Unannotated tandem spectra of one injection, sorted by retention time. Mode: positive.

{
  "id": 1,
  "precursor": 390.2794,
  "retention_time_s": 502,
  "peakList": {"373.273": 113,"351.373": 116,"350.112": 138,"347.188": 156,"332.985": 124,"329.169": 256,"325.139": 129,"317.095": 138,"309.150": 187,"304.340": 115,"286.170": 111,"271.090": 113,"270.743": 122,"262.962": 158,"260.961": 147,"255.969": 113,"242.950": 244,"226.951": 125,"210.926": 113,"208.938": 178,"208.915": 122,"197.918": 109,"194.033": 120,"179.046": 113,"179.028": 116,"170.981": 125,"157.100": 111,"149.023": 1000,"148.009": 124,"122.099": 153,"115.951": 120,"111.046": 147,"107.085": 109,"101.063": 125,"68.043": 116,"60.989": 153}
}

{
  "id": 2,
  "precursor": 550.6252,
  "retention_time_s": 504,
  "peakList": {"550.624": 1000,"490.700": 65,"490.308": 86,"450.803": 84,"447.664": 72,"429.110": 60,"427.099": 61,"403.922": 60,"382.336": 78,"377.953": 70,"375.210": 58,"370.975": 60,"369.873": 58,"369.777": 60,"368.811": 61,"355.070": 89,"353.238": 78,"311.234": 70,"295.871": 61,"283.847": 61,"275.143": 66,"273.116": 64,"272.915": 63,"266.289": 62,"256.016": 71,"253.041": 58,"234.761": 62,"217.070": 90,"213.105": 76,"195.117": 67,"164.970": 81,"160.071": 62,"149.928": 74,"133.970": 76,"131.089": 85,"125.036": 85}
}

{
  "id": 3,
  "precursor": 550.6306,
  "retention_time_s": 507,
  "peakList": {"550.631": 1000,"527.490": 62,"451.903": 61,"424.467": 62,"373.077": 62,"371.100": 154,"356.072": 125,"355.073": 188,"352.985": 64,"322.948": 70,"303.021": 68,"300.146": 60,"299.064": 146,"298.351": 113,"297.906": 76,"297.245": 115,"285.012": 176,"281.047": 86,"268.977": 104,"250.244": 61,"229.010": 67,"227.178": 72,"227.021": 95,"226.044": 65,"225.043": 198,"223.064": 96,"214.989": 68,"207.033": 63,"199.911": 66,"197.029": 73,"191.034": 66,"141.167": 67,"133.090": 68,"117.960": 77,"115.963": 64,"98.982": 60}
}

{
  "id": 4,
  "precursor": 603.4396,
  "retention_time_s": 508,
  "peakList": {"603.443": 1000,"601.477": 193,"494.081": 98,"479.245": 90,"468.733": 92,"455.316": 95,"452.260": 127,"436.860": 104,"431.727": 106,"393.272": 103,"369.175": 130,"294.878": 93,"249.079": 93,"247.011": 135,"234.035": 98,"232.990": 191,"230.980": 176,"229.003": 163,"226.886": 92,"224.059": 92,"217.006": 108,"216.921": 152,"214.986": 142,"213.009": 283,"203.005": 112,"198.991": 150,"196.996": 120,"194.994": 152,"182.003": 95,"180.996": 95,"180.014": 98,"178.119": 130,"171.064": 93,"165.986": 90,"164.983": 119,"133.084": 111}
}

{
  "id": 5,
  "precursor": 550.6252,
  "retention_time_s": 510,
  "peakList": {"550.626": 1000,"548.454": 56,"527.504": 62,"516.711": 53,"480.103": 60,"421.173": 53,"394.862": 54,"381.841": 68,"381.162": 61,"357.167": 56,"355.067": 92,"351.255": 77,"343.062": 51,"331.866": 65,"327.229": 62,"321.782": 51,"319.923": 75,"303.804": 58,"303.020": 52,"299.059": 111,"298.331": 54,"297.328": 88,"281.053": 60,"273.002": 67,"262.064": 78,"260.840": 73,"223.068": 82,"205.072": 61,"202.976": 51,"185.014": 52,"184.976": 60,"181.047": 60,"166.922": 60,"133.964": 57,"115.956": 51,"110.104": 62}
}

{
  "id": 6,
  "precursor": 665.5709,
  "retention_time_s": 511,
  "peakList": {"665.572": 1000,"663.336": 26,"643.509": 22,"630.489": 23,"627.517": 24,"600.101": 22,"566.368": 21,"537.554": 22,"535.008": 21,"529.770": 22,"485.371": 21,"439.230": 26,"419.130": 25,"411.223": 21,"392.313": 22,"385.223": 23,"384.689": 22,"381.118": 22,"337.220": 27,"335.875": 24,"311.300": 37,"301.211": 44,"297.237": 41,"296.227": 26,"290.219": 24,"257.255": 26,"213.081": 23,"153.009": 24,"137.011": 23,"136.116": 24,"133.085": 26,"123.012": 26,"121.101": 52,"120.965": 28,"107.047": 28,"90.975": 43}
}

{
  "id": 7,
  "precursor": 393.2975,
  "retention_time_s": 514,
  "peakList": {"393.299": 301,"365.199": 295,"348.197": 200,"347.187": 910,"331.174": 238,"330.181": 235,"329.177": 846,"328.171": 195,"327.162": 980,"325.145": 426,"311.166": 684,"310.163": 157,"309.151": 463,"307.134": 366,"303.104": 150,"263.136": 153,"257.089": 192,"253.083": 245,"229.052": 185,"217.065": 175,"203.016": 235,"201.019": 185,"189.004": 249,"181.056": 188,"174.990": 377,"173.012": 206,"170.996": 293,"158.999": 296,"157.016": 181,"156.978": 189,"151.023": 211,"149.023": 1000,"148.961": 206,"145.016": 154,"131.001": 203,"116.973": 248}
}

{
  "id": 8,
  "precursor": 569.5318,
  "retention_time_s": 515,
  "peakList": {"569.531": 1000,"566.839": 66,"566.642": 64,"565.174": 68,"553.519": 66,"552.525": 60,"427.990": 72,"334.276": 64,"331.176": 68,"326.062": 99,"318.255": 72,"317.261": 102,"314.218": 61,"310.935": 64,"298.145": 61,"293.264": 75,"280.120": 66,"269.862": 105,"254.068": 62,"221.129": 60,"194.991": 69,"185.123": 63,"172.953": 62,"167.172": 67,"141.112": 67,"139.149": 59,"131.092": 62,"122.071": 65,"117.038": 77,"114.071": 74,"111.118": 101,"100.058": 83,"99.064": 60,"97.099": 82,"77.007": 61,"75.026": 87}
}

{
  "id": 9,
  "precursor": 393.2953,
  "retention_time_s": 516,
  "peakList": {"393.297": 622,"365.197": 217,"348.193": 179,"347.183": 1000,"330.171": 139,"329.177": 465,"328.163": 219,"327.162": 725,"326.150": 104,"325.141": 163,"313.162": 122,"311.168": 294,"309.152": 605,"307.137": 217,"258.083": 128,"256.090": 150,"243.063": 160,"224.893": 107,"215.053": 159,"203.020": 139,"201.022": 108,"199.019": 128,"189.005": 194,"185.011": 120,"181.058": 126,"174.991": 273,"173.011": 135,"170.997": 213,"158.996": 124,"153.994": 103,"149.024": 521,"145.015": 122,"131.000": 214,"116.972": 167,"105.070": 106,"101.940": 108}
}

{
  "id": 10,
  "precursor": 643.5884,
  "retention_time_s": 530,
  "peakList": {"643.591": 390,"641.483": 80,"601.553": 67,"457.230": 76,"407.303": 122,"393.311": 130,"392.305": 144,"391.307": 652,"389.291": 99,"388.198": 72,"373.764": 78,"373.292": 96,"325.269": 69,"211.937": 67,"210.109": 68,"191.023": 70,"173.014": 104,"172.807": 69,"172.107": 67,"172.015": 209,"171.055": 78,"171.014": 1000,"156.999": 69,"156.023": 127,"155.022": 206,"154.001": 127,"153.004": 658,"139.006": 78,"138.010": 187,"137.008": 614,"134.991": 65,"125.135": 87,"123.009": 97,"122.017": 147,"121.014": 529,"118.999": 170}
}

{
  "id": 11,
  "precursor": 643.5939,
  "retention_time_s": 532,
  "peakList": {"643.596": 569,"641.480": 137,"627.578": 104,"626.586": 77,"625.590": 104,"623.704": 94,"574.821": 77,"480.338": 77,"421.241": 73,"392.311": 362,"391.310": 712,"378.877": 90,"373.298": 143,"371.289": 75,"277.220": 79,"226.094": 77,"210.875": 72,"191.030": 79,"188.080": 80,"173.021": 141,"172.999": 73,"172.994": 76,"172.016": 143,"171.017": 1000,"156.998": 265,"156.019": 180,"155.019": 329,"153.005": 638,"139.028": 155,"139.007": 151,"137.010": 496,"123.012": 144,"122.017": 128,"121.015": 740,"120.990": 105,"101.058": 72}
}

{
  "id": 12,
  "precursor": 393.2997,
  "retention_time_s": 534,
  "peakList": {"393.296": 867,"365.200": 219,"347.190": 252,"334.223": 161,"327.167": 263,"325.147": 385,"313.165": 176,"311.167": 362,"307.144": 194,"284.857": 173,"281.173": 347,"260.977": 158,"247.100": 179,"240.193": 166,"239.987": 158,"238.066": 202,"215.891": 161,"200.922": 161,"199.153": 171,"199.004": 199,"195.064": 173,"174.989": 332,"167.036": 309,"159.122": 237,"150.028": 191,"149.024": 1000,"148.960": 161,"145.000": 196,"140.022": 173,"137.015": 283,"130.150": 161,"120.097": 171,"116.972": 184,"114.987": 186,"114.968": 161,"52.039": 181}
}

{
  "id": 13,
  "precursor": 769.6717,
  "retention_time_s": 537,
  "peakList": {"769.676": 1000,"648.068": 152,"586.006": 150,"526.037": 140,"472.081": 184,"447.395": 157,"435.279": 316,"410.328": 150,"394.283": 179,"393.297": 154,"365.162": 150,"348.809": 140,"281.947": 167,"275.970": 169,"267.094": 373,"249.004": 172,"234.191": 157,"233.057": 225,"230.992": 167,"229.998": 162,"229.004": 240,"221.141": 137,"214.986": 306,"214.009": 255,"213.008": 323,"200.980": 140,"197.011": 255,"196.976": 282,"194.996": 368,"183.065": 145,"180.946": 196,"179.002": 331,"146.938": 208,"139.077": 196,"127.146": 145,"96.090": 152}
}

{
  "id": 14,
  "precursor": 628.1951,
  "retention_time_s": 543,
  "peakList": {"429.091": 101,"373.111": 114,"373.079": 134,"372.099": 107,"371.098": 246,"361.026": 72,"360.032": 77,"359.029": 389,"358.068": 95,"357.066": 207,"356.071": 446,"355.070": 1000,"343.018": 110,"341.022": 102,"301.062": 94,"300.062": 165,"299.063": 756,"297.084": 155,"287.012": 145,"286.008": 271,"285.010": 474,"281.052": 199,"268.979": 105,"268.004": 91,"266.998": 84,"227.025": 142,"226.047": 84,"225.042": 367,"224.067": 169,"223.065": 711,"221.085": 69,"207.031": 152,"197.015": 121,"194.999": 144,"167.052": 74,"149.043": 100}
}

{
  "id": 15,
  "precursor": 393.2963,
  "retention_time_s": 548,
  "peakList": {"393.293": 387,"391.292": 133,"368.195": 96,"354.119": 136,"353.166": 101,"351.296": 85,"318.283": 98,"309.153": 87,"301.135": 91,"280.996": 90,"270.949": 98,"269.124": 84,"269.089": 91,"268.124": 108,"266.904": 102,"244.946": 84,"239.031": 104,"223.010": 93,"215.055": 96,"214.021": 82,"199.000": 101,"196.206": 99,"183.030": 113,"174.989": 146,"170.995": 206,"164.926": 85,"158.992": 87,"156.981": 85,"152.998": 87,"149.021": 1000,"143.088": 108,"140.152": 88,"138.131": 93,"129.072": 96,"124.109": 108,"109.041": 82}
}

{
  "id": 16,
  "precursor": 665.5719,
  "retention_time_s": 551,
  "peakList": {"665.571": 1000,"663.607": 15,"663.462": 16,"647.681": 17,"646.597": 18,"645.589": 22,"629.520": 23,"486.371": 18,"485.373": 32,"445.339": 16,"393.233": 34,"375.296": 17,"375.222": 28,"360.325": 15,"359.206": 18,"357.252": 19,"357.212": 51,"341.206": 15,"340.191": 17,"339.199": 29,"329.243": 25,"326.338": 15,"285.162": 16,"253.146": 15,"248.207": 16,"213.009": 16,"203.021": 17,"171.015": 30,"166.985": 22,"155.023": 16,"155.003": 24,"138.008": 18,"137.007": 15,"123.120": 18,"112.049": 17,"93.074": 17}
}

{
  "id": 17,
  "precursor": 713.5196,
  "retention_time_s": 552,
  "peakList": {"713.519": 1000,"711.550": 46,"711.476": 48,"710.593": 39,"693.627": 39,"682.063": 50,"669.022": 51,"646.498": 42,"601.489": 57,"554.388": 42,"490.306": 39,"461.332": 44,"409.340": 39,"393.292": 46,"383.100": 39,"381.265": 39,"337.159": 55,"329.241": 46,"325.275": 42,"321.239": 73,"321.161": 39,"309.190": 40,"258.996": 44,"248.890": 44,"245.088": 47,"214.014": 43,"213.018": 44,"210.989": 42,"186.123": 39,"184.078": 44,"179.000": 39,"178.113": 40,"141.023": 50,"136.081": 57,"124.085": 44,"87.027": 51}
}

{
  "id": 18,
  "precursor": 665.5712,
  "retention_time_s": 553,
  "peakList": {"665.571": 1000,"663.654": 56,"663.559": 89,"663.485": 86,"644.582": 50,"630.534": 56,"630.498": 73,"629.525": 56,"594.402": 53,"551.339": 55,"541.844": 57,"539.390": 50,"529.093": 50,"505.327": 51,"485.138": 49,"440.039": 55,"395.260": 48,"393.294": 68,"358.212": 89,"349.193": 60,"283.258": 53,"215.001": 48,"214.011": 55,"213.007": 58,"211.078": 50,"208.986": 53,"191.166": 57,"173.012": 70,"171.014": 75,"164.082": 50,"153.001": 105,"150.148": 59,"149.134": 51,"133.083": 59,"121.013": 48,"109.101": 61}
}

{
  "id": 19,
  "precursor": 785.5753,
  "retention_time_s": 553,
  "peakList": {"785.577": 1000,"783.642": 38,"783.595": 41,"769.673": 57,"698.604": 28,"690.875": 28,"666.578": 59,"641.480": 39,"604.490": 33,"602.488": 51,"489.359": 30,"484.774": 35,"464.442": 32,"443.206": 29,"439.118": 35,"435.292": 35,"433.299": 35,"432.399": 35,"394.163": 30,"393.334": 30,"393.295": 31,"304.187": 28,"297.292": 32,"289.701": 35,"281.109": 67,"233.004": 33,"230.978": 38,"229.005": 60,"216.996": 28,"216.005": 29,"214.990": 49,"200.009": 28,"194.993": 43,"184.075": 29,"125.101": 37,"95.085": 33}
}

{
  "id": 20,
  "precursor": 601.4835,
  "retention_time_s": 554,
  "peakList": {"601.483": 899,"450.246": 139,"317.095": 152,"282.099": 170,"281.108": 396,"269.025": 141,"267.090": 434,"263.091": 185,"257.927": 139,"249.081": 225,"247.012": 387,"239.047": 158,"231.003": 164,"230.982": 274,"229.002": 783,"225.052": 141,"217.000": 147,"215.985": 208,"215.009": 351,"214.985": 739,"214.003": 330,"213.006": 1000,"212.967": 181,"211.028": 156,"210.990": 335,"198.991": 547,"197.011": 514,"196.976": 518,"195.994": 276,"194.998": 649,"193.794": 137,"180.981": 375,"179.999": 221,"179.002": 490,"164.987": 469,"163.173": 145}
}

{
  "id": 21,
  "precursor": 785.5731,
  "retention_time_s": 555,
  "peakList": {"785.573": 1000,"783.745": 58,"770.682": 170,"769.668": 94,"769.068": 63,"643.594": 82,"621.345": 65,"604.478": 64,"603.493": 73,"602.468": 78,"536.216": 55,"531.384": 60,"473.200": 56,"442.300": 58,"413.278": 108,"297.101": 104,"282.114": 55,"273.940": 62,"267.113": 61,"265.086": 58,"231.222": 56,"228.209": 57,"225.004": 55,"215.992": 62,"214.983": 85,"213.004": 80,"210.990": 95,"198.009": 55,"197.009": 127,"196.083": 81,"181.977": 57,"179.004": 178,"171.009": 58,"142.065": 74,"123.121": 63,"117.091": 63}
}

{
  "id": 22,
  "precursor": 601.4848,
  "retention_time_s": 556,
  "peakList": {"601.487": 1000,"435.282": 140,"347.263": 122,"300.074": 115,"287.165": 135,"283.085": 217,"281.102": 180,"267.089": 281,"265.076": 119,"259.190": 119,"249.081": 206,"248.011": 253,"247.013": 250,"239.225": 122,"232.998": 173,"231.009": 201,"230.002": 171,"229.002": 844,"214.989": 240,"214.006": 212,"213.009": 451,"210.990": 390,"210.826": 115,"198.991": 248,"198.009": 192,"197.985": 149,"197.010": 946,"196.976": 191,"194.998": 435,"192.978": 159,"181.985": 135,"180.980": 476,"179.999": 122,"179.000": 606,"164.985": 274,"151.056": 121}
}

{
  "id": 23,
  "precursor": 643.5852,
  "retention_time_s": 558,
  "peakList": {"643.583": 357,"641.481": 87,"627.554": 67,"626.577": 66,"625.581": 52,"408.303": 61,"407.302": 96,"394.311": 52,"393.299": 136,"392.306": 179,"391.306": 557,"389.287": 113,"374.301": 68,"373.295": 58,"295.149": 53,"212.987": 80,"207.083": 71,"184.887": 55,"175.059": 53,"173.011": 92,"172.012": 194,"171.015": 1000,"156.998": 93,"156.004": 60,"155.019": 318,"154.003": 80,"153.004": 629,"139.006": 76,"137.008": 507,"136.879": 55,"125.992": 51,"124.040": 53,"122.017": 52,"121.013": 302,"98.983": 62,"74.095": 71}
}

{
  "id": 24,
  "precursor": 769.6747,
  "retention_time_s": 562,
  "peakList": {"769.675": 1000,"519.374": 103,"451.271": 103,"449.291": 104,"435.280": 224,"433.291": 77,"413.272": 112,"385.204": 77,"318.952": 82,"312.144": 82,"297.109": 118,"281.108": 120,"281.067": 86,"268.091": 128,"251.009": 76,"247.016": 190,"235.060": 87,"231.099": 86,"230.984": 82,"230.011": 212,"229.003": 431,"215.990": 120,"213.008": 257,"211.990": 85,"210.993": 77,"202.802": 76,"198.991": 275,"197.015": 224,"196.842": 76,"194.996": 262,"190.063": 87,"182.998": 130,"180.984": 147,"179.000": 409,"164.982": 136,"90.975": 91}
}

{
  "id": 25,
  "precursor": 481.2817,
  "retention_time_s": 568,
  "peakList": {"481.279": 1000,"479.341": 97,"478.385": 101,"442.399": 87,"441.154": 108,"439.169": 90,"439.136": 85,"416.153": 120,"389.783": 87,"375.994": 83,"360.216": 92,"359.210": 83,"349.168": 106,"348.184": 95,"343.825": 99,"324.362": 85,"321.814": 88,"302.928": 154,"299.070": 141,"291.292": 95,"278.047": 94,"277.067": 87,"254.245": 120,"217.153": 94,"209.074": 95,"208.121": 97,"202.041": 85,"193.121": 108,"184.887": 94,"169.019": 163,"157.991": 90,"150.074": 95,"124.040": 88,"123.081": 113,"123.013": 141,"97.064": 129}
}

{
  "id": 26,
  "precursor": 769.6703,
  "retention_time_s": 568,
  "peakList": {"769.673": 1000,"764.420": 120,"469.284": 113,"450.299": 129,"449.293": 168,"435.281": 427,"407.392": 111,"298.275": 122,"285.075": 115,"282.100": 117,"281.107": 274,"269.065": 122,"267.088": 118,"253.172": 117,"247.016": 263,"229.001": 326,"215.988": 194,"215.022": 115,"214.987": 410,"214.006": 124,"213.042": 118,"213.005": 240,"211.986": 160,"210.991": 364,"200.000": 118,"198.988": 142,"198.016": 113,"197.975": 133,"197.013": 789,"196.980": 133,"195.995": 149,"194.995": 824,"183.210": 136,"180.980": 353,"179.000": 118,"164.987": 127}
}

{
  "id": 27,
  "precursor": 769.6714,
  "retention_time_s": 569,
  "peakList": {"769.674": 1000,"767.693": 92,"765.308": 95,"531.399": 92,"477.283": 107,"470.390": 109,"449.290": 144,"436.273": 133,"435.275": 358,"413.264": 99,"381.295": 127,"283.081": 118,"281.104": 131,"267.093": 127,"264.246": 101,"255.037": 113,"250.001": 92,"249.077": 116,"247.011": 261,"232.994": 122,"231.013": 193,"229.003": 287,"215.981": 150,"214.988": 364,"213.006": 283,"212.000": 150,"198.992": 269,"197.012": 272,"195.993": 153,"194.995": 306,"186.117": 101,"183.981": 102,"180.980": 118,"179.002": 368,"165.997": 93,"164.980": 113}
}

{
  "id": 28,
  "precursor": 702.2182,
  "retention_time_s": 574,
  "peakList": {"446.124": 81,"431.091": 43,"430.091": 80,"429.091": 174,"415.036": 41,"374.086": 44,"373.083": 100,"372.107": 83,"371.104": 209,"361.032": 56,"360.032": 146,"359.031": 402,"358.073": 41,"357.071": 176,"356.073": 300,"355.072": 1000,"342.019": 74,"341.019": 127,"300.065": 94,"299.064": 436,"297.086": 82,"287.009": 102,"286.011": 104,"285.012": 310,"282.053": 54,"281.050": 135,"267.000": 91,"227.041": 53,"226.048": 65,"225.046": 240,"224.065": 161,"223.066": 407,"221.080": 48,"207.036": 44,"167.056": 72,"149.046": 148}
}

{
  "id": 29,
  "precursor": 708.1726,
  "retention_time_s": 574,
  "peakList": {"708.175": 1000,"705.812": 204,"668.581": 251,"667.575": 182,"602.490": 386,"601.486": 231,"571.343": 187,"447.124": 311,"374.097": 176,"373.101": 231,"362.032": 231,"361.077": 187,"359.071": 292,"359.029": 187,"358.071": 333,"357.071": 557,"356.078": 366,"355.073": 300,"339.289": 204,"309.278": 190,"302.062": 270,"301.060": 331,"299.119": 209,"297.087": 242,"287.011": 207,"286.010": 174,"285.017": 331,"283.051": 215,"281.055": 204,"267.088": 179,"246.210": 193,"226.066": 212,"224.068": 292,"223.063": 570,"165.092": 196,"89.060": 256}
}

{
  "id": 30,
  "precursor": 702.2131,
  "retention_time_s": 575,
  "peakList": {"700.460": 130,"445.116": 225,"429.093": 144,"373.100": 137,"372.102": 188,"371.098": 341,"361.024": 141,"360.031": 171,"359.095": 141,"359.033": 582,"358.082": 214,"357.068": 236,"356.074": 361,"355.180": 134,"355.069": 1000,"301.060": 214,"300.061": 181,"299.062": 578,"295.868": 127,"285.013": 225,"281.051": 317,"266.998": 156,"239.099": 129,"227.061": 115,"225.048": 420,"224.114": 130,"224.066": 242,"223.065": 258,"171.021": 169,"168.037": 129,"167.055": 175,"149.042": 195,"124.085": 125,"114.076": 142,"108.086": 130,"59.006": 127}
}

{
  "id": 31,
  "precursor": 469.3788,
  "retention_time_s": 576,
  "peakList": {"467.307": 742,"465.869": 357,"450.956": 357,"426.787": 338,"405.386": 411,"380.322": 384,"371.120": 364,"370.672": 364,"369.261": 344,"366.916": 404,"365.307": 450,"332.223": 464,"320.120": 497,"301.026": 364,"300.016": 331,"287.174": 728,"285.053": 377,"284.815": 490,"267.084": 331,"262.111": 338,"259.033": 424,"216.142": 351,"214.179": 351,"197.045": 437,"195.992": 331,"185.925": 351,"185.112": 444,"179.008": 371,"170.993": 338,"154.961": 344,"149.134": 364,"145.100": 371,"140.144": 1000,"131.018": 324,"121.092": 424,"101.105": 324}
}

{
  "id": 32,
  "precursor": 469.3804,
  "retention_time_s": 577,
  "peakList": {"469.385": 1000,"467.371": 62,"467.297": 67,"412.169": 89,"352.994": 67,"345.342": 88,"339.193": 81,"333.985": 77,"329.113": 61,"323.799": 63,"318.790": 62,"305.181": 71,"302.064": 62,"299.175": 100,"299.004": 71,"272.205": 59,"253.185": 62,"252.041": 90,"236.038": 69,"234.033": 88,"218.065": 84,"210.990": 70,"210.970": 74,"210.886": 67,"199.009": 93,"195.989": 59,"182.997": 80,"179.000": 65,"164.015": 71,"158.081": 90,"146.103": 67,"141.150": 84,"116.981": 62,"116.054": 94,"106.062": 65,"87.043": 88}
}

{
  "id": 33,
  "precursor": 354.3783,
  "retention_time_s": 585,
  "peakList": {"354.378": 1000,"286.305": 32,"285.302": 103,"284.300": 484,"270.284": 17,"172.171": 16,"158.158": 17,"144.137": 18,"130.123": 18,"121.102": 16,"116.109": 28,"102.093": 65,"88.077": 20}
}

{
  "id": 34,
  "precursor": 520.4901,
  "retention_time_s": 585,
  "peakList": {"518.473": 1000,"518.440": 788,"517.443": 500,"517.383": 500,"481.290": 990,"477.073": 529,"475.337": 500,"430.328": 586,"429.302": 586,"428.388": 615,"418.358": 461,"382.338": 461,"360.902": 692,"353.221": 500,"341.947": 490,"334.212": 586,"298.354": 461,"297.145": 548,"291.121": 615,"280.265": 606,"248.248": 490,"247.015": 510,"230.999": 885,"223.204": 461,"215.193": 490,"212.240": 731,"212.116": 500,"196.978": 481,"179.063": 471,"179.002": 558,"166.161": 567,"138.094": 644,"111.120": 740,"101.077": 625,"98.062": 759,"95.088": 740}
}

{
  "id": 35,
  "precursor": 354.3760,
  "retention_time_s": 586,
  "peakList": {"354.375": 1000,"324.265": 24,"312.334": 29,"311.155": 22,"285.302": 161,"284.297": 682,"254.153": 21,"236.042": 36,"232.132": 22,"214.973": 22,"175.151": 25,"165.110": 24,"158.154": 33,"144.150": 23,"137.020": 21,"135.121": 33,"124.086": 21,"116.113": 22,"114.089": 23,"107.062": 25,"102.093": 71,"89.081": 24}
}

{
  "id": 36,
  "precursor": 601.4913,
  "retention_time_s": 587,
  "peakList": {"601.488": 1000,"551.450": 122,"518.402": 96,"517.391": 82,"435.284": 121,"299.084": 113,"297.102": 89,"283.083": 86,"281.109": 112,"279.090": 96,"268.090": 155,"267.092": 278,"265.072": 92,"249.086": 146,"247.014": 337,"232.995": 278,"231.006": 189,"230.009": 119,"229.003": 617,"215.990": 184,"214.988": 310,"214.010": 162,"213.008": 677,"212.973": 84,"210.991": 452,"198.994": 294,"198.010": 120,"197.014": 425,"196.986": 87,"195.996": 135,"194.997": 434,"182.978": 86,"180.981": 388,"180.007": 97,"179.002": 688,"164.987": 174}
}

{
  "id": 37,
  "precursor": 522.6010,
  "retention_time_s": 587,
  "peakList": {"522.599": 1000,"520.492": 80,"519.405": 79,"504.517": 50,"499.249": 51,"494.472": 57,"481.286": 71,"476.787": 58,"461.417": 57,"453.974": 62,"439.319": 62,"390.420": 64,"380.321": 57,"344.976": 60,"343.807": 59,"311.278": 50,"306.307": 64,"298.353": 95,"279.122": 52,"270.316": 54,"257.246": 55,"244.831": 51,"234.223": 53,"222.146": 47,"217.056": 50,"208.146": 51,"188.865": 51,"185.111": 93,"175.065": 51,"155.004": 56,"145.015": 61,"142.059": 56,"141.172": 64,"126.094": 69,"101.074": 57,"45.985": 67}
}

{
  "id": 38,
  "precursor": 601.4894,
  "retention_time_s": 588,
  "peakList": {"601.489": 903,"599.585": 96,"297.110": 105,"283.088": 113,"281.105": 118,"279.092": 143,"268.093": 161,"267.093": 158,"265.075": 98,"251.074": 109,"249.081": 145,"248.012": 98,"247.017": 266,"232.997": 236,"231.017": 125,"230.996": 139,"230.003": 297,"229.003": 1000,"217.041": 100,"215.986": 175,"214.989": 500,"214.009": 173,"213.008": 368,"211.994": 122,"210.992": 281,"199.994": 110,"198.994": 273,"198.012": 155,"197.013": 478,"196.978": 207,"195.997": 156,"194.999": 638,"182.994": 173,"180.982": 187,"179.001": 493,"164.987": 219}
}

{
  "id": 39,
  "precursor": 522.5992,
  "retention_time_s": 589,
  "peakList": {"522.598": 1000,"520.479": 94,"520.360": 70,"508.425": 68,"507.422": 67,"505.441": 65,"501.408": 59,"481.292": 94,"463.369": 56,"457.270": 67,"441.808": 67,"436.229": 58,"435.677": 63,"404.044": 62,"378.886": 68,"373.289": 59,"366.335": 67,"342.944": 64,"322.677": 68,"298.346": 67,"294.274": 60,"270.318": 70,"268.194": 58,"247.988": 64,"247.228": 62,"233.196": 65,"200.232": 69,"196.021": 56,"183.085": 73,"177.112": 74,"149.130": 60,"145.015": 60,"130.159": 63,"127.149": 61,"123.126": 79,"121.105": 80}
}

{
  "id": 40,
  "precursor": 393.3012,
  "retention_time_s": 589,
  "peakList": {"393.303": 581,"374.281": 130,"354.381": 233,"322.258": 228,"317.177": 151,"311.156": 130,"309.237": 142,"281.173": 151,"271.182": 158,"270.155": 130,"269.016": 128,"251.158": 142,"234.978": 138,"209.137": 135,"185.017": 145,"178.053": 130,"172.014": 128,"171.121": 184,"171.019": 138,"169.992": 161,"167.999": 130,"165.978": 154,"161.132": 138,"158.997": 135,"155.027": 161,"153.025": 154,"152.999": 166,"151.103": 130,"149.026": 1000,"145.001": 147,"144.002": 147,"140.149": 140,"139.003": 130,"138.977": 203,"134.098": 254,"98.963": 187}
}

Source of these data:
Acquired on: maXis
Study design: A mixture of 137 standards at equimolar concentration was serially diluted 1:10 from 10 uM to 100 pM to build a calibration curve. Each sample was injected three times in positive mode, with blanks and solvent washes between runs.
Run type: blank
Method: maXis, positive mode
Study: 137 Standards maXis No Background Positive
